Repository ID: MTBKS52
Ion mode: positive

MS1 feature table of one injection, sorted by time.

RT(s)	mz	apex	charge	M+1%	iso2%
1038	522.509	4.9e1	-	-	-
1038	520.480	4.2e1	-	-	-
1038	553.533	3.7e1	-	-	-
1038	537.523	3.5e1	-	-	-
1038	585.495	3.5e1	-	-	-
1038	102.091	2.4e1	-	-	-
1038	685.214	2.1e1	-	-	-
1038	530.451	2.1e1	-	-	-
1038	491.438	1.8e1	-	-	-
1039	607.592	7.1e1	-	-	-
1039	593.576	6.2e1	-	-	-
1039	638.642	5.9e1	-	-	-
1039	577.553	5.0e1	-	-	-
1039	541.549	3.0e1	-	-	-
1039	380.330	1.5e1	-	-	-
1039	526.527	6.0e1	-	-	-
1039	536.515	5.6e1	-	-	-
1039	512.525	4.1e1	-	-	-
1039	495.464	2.0e1	-	-	-
1039	627.668	1.7e1	-	-	-
1040	487.360	3.5e1	-	-	-
1040	573.517	3.2e1	-	-	-
1040	525.511	3.1e1	-	-	-
1040	518.462	2.8e1	-	-	-
1040	493.444	1.8e1	-	-	-
1040	410.358	1.5e1	-	-	-
1040	605.576	7.0e1	-	-	-
1040	536.521	6.2e1	-	-	-
1040	601.543	5.0e1	-	-	-
1040	629.568	3.9e1	-	-	-
1040	459.332	1.7e1	-	-	-
1040	111.020	1.5e1	-	-	-
1041	355.291	3.0e1	-	-	-
1041	584.510	2.7e1	-	-	-
1041	506.470	2.5e1	-	-	-
1041	569.597	2.3e1	-	-	-
1041	695.486	2.0e1	-	-	-
1041	695.711	1.8e1	-	-	-
1041	559.481	3.4e1	-	-	-
1041	698.650	3.0e1	-	-	-
1041	734.736	2.4e1	-	-	-
1041	265.958	2.0e1	-	-	-
1041	909.645	1.4e1	-	-	-
1042	589.543	5.0e1	-	-	-
1042	658.623	5.0e1	-	-	-
1042	539.528	3.9e1	-	-	-
1042	673.641	3.1e1	-	-	-
1042	747.564	3.0e1	-	-	-
1042	136.026	1.2e1	-	-	-
1042	632.609	6.9e1	-	-	-
1042	565.548	5.3e1	-	-	-
1042	611.610	4.4e1	-	-	-
1042	613.541	4.1e1	-	-	-
1042	529.434	2.5e1	-	-	-
1042	722.680	1.8e1	-	-	-
1042	124.085	1.3e1	-	-	-
1042	860.633	1.3e1	-	-	-
1043	581.575	5.8e1	-	-	-
1043	587.512	5.4e1	-	-	-
1043	702.671	5.3e1	-	-	-
1043	643.585	3.5e1	-	-	-
1043	102.129	3.3e1	-	-	-
1043	519.459	2.8e1	-	-	-
1043	693.711	2.1e1	-	-	-
1043	551.522	4.8e1	-	-	-
1043	635.637	4.1e1	-	-	-
1043	549.503	3.9e1	-	-	-
1043	496.481	3.1e1	-	-	-
1043	507.471	2.2e1	-	-	-
1043	865.649	1.6e1	-	-	-
1044	591.557	6.1e1	-	-	-
1044	676.671	6.1e1	-	-	-
1044	399.305	5.3e1	-	-	-
1044	654.590	3.2e1	-	-	-
1044	493.458	1.8e1	-	-	-
1044	686.424	1.8e1	-	-	-
1044	352.358	6.8e1	-	-	-
1044	652.668	6.0e1	-	-	-
1044	226.953	2.3e1	-	-	-
1044	407.331	1.6e1	-	-	-
1044	735.733	1.4e1	-	-	-
1045	584.609	3.2e1	-	-	-
1045	559.493	3.0e1	-	-	-
1045	688.665	6.2e1	-	-	-
1045	619.587	5.7e1	-	-	-
1045	690.676	5.7e1	-	-	-
1045	443.326	3.9e1	-	-	-
1045	429.320	2.5e1	-	-	-
1045	569.586	2.4e1	-	-	-
1045	495.458	2.4e1	-	-	-
1046	628.585	5.8e1	-	-	-
1046	583.597	3.5e1	-	-	-
1046	721.564	3.3e1	-	-	-
1046	509.484	3.0e1	-	-	-
1046	585.507	2.8e1	-	-	-
1046	534.491	4.6e1	-	-	-
1046	763.532	3.9e1	-	-	-
1046	699.641	3.3e1	-	-	-
1046	129.989	2.9e1	-	-	-
1046	470.463	2.0e1	-	-	-
1047	660.636	6.9e1	-	-	-
1047	704.695	4.7e1	-	-	-
1047	560.518	4.4e1	-	-	-
1047	730.717	3.2e1	-	-	-
1047	539.540	3.0e1	-	-	-
1047	542.443	2.2e1	-	-	-
1047	543.455	2.1e1	-	-	-
1047	102.093	2.0e1	-	-	-
1047	419.314	1.3e1	-	-	-
1047	603.565	5.4e1	-	-	-
1047	522.495	5.4e1	-	-	-
1047	526.528	5.1e1	-	-	-
1047	561.509	4.8e1	-	-	-
1047	575.511	4.4e1	-	-	-
1047	570.596	3.3e1	-	-	-
1047	518.470	3.2e1	-	-	-
1048	621.615	5.5e1	-	-	-
1048	595.582	5.3e1	-	-	-
1048	587.534	4.5e1	-	-	-
1048	523.488	3.4e1	-	-	-
1048	703.661	2.7e1	-	-	-
1048	495.474	2.6e1	-	-	-
1048	511.503	2.6e1	-	-	-
1048	736.739	2.4e1	-	-	-
1048	464.427	2.1e1	-	-	-
1048	466.423	1.8e1	-	-	-
1048	124.088	1.5e1	-	-	-
1048	658.611	6.3e1	-	-	-
1048	690.689	5.4e1	-	-	-
1048	619.599	5.3e1	-	-	-
1048	506.457	3.5e1	-	-	-
1048	520.484	3.3e1	-	-	-
1048	533.479	3.0e1	-	-	-
1048	507.458	2.9e1	-	-	-
1048	544.483	2.8e1	-	-	-
1048	693.704	2.2e1	-	-	-
1049	708.703	3.0e1	-	-	-
1049	556.467	2.5e1	-	-	-
1049	505.456	2.4e1	-	-	-
1049	454.434	1.3e1	-	-	-
1049	475.393	1.2e1	-	-	-
1049	582.584	7.1e1	-	-	-
1049	614.559	5.9e1	-	-	-
1049	581.571	5.6e1	-	-	-
1049	556.577	2.6e1	-	-	-
1050	602.557	7.0e1	-	-	-
1050	616.572	6.7e1	-	-	-
1050	684.639	5.0e1	-	-	-
1050	546.500	4.7e1	-	-	-
1050	663.653	4.1e1	-	-	-
1050	585.493	3.1e1	-	-	-
1050	726.686	3.1e1	-	-	-
1050	643.600	2.9e1	-	-	-
1050	674.652	6.0e1	-	-	-
1050	649.640	4.9e1	-	-	-
1050	575.531	4.5e1	-	-	-
1050	537.521	4.2e1	-	-	-
1050	572.500	3.8e1	-	-	-
1050	661.642	3.1e1	-	-	-
1050	709.530	1.8e1	-	-	-
1051	630.590	6.6e1	-	-	-
1051	593.573	6.1e1	-	-	-
1051	567.561	5.5e1	-	-	-
1051	588.543	5.0e1	-	-	-
1051	704.703	4.1e1	-	-	-
1051	696.633	3.1e1	-	-	-
1051	406.329	2.9e1	-	-	-
1051	648.644	7.0e1	-	-	-
1051	550.533	6.8e1	-	-	-
1051	554.557	6.5e1	-	-	-
1051	607.589	5.7e1	-	-	-
1051	666.678	5.4e1	-	-	-
1051	716.676	4.5e1	-	-	-
1051	523.501	2.9e1	-	-	-
1051	463.404	1.4e1	-	-	-
1052	538.527	6.0e1	-	-	-
1052	549.512	4.8e1	-	-	-
1052	535.492	4.4e1	-	-	-
1052	629.559	4.1e1	-	-	-
1052	429.321	3.3e1	-	-	-
1052	627.555	2.6e1	-	-	-
1052	129.986	2.6e1	-	-	-
1052	478.433	2.0e1	-	-	-
1052	551.523	4.7e1	-	-	-
1053	562.530	7.1e1	-	-	-
1053	579.550	6.5e1	-	-	-
1053	217.109	3.8e1	-	-	-
1053	583.607	3.5e1	-	-	-
1053	657.608	3.4e1	-	-	-
1053	699.640	2.8e1	-	-	-
1053	685.446	2.8e1	-	-	-
1053	584.508	2.6e1	-	-	-
1053	401.286	4.7e1	-	-	-
1053	670.625	3.9e1	-	-	-
1053	385.290	3.2e1	-	-	-
1053	585.508	3.0e1	-	-	-
1053	507.465	2.2e1	-	-	-
1053	518.483	2.0e1	-	-	-
1053	425.369	2.0e1	-	-	-
1053	717.540	1.4e1	-	-	-
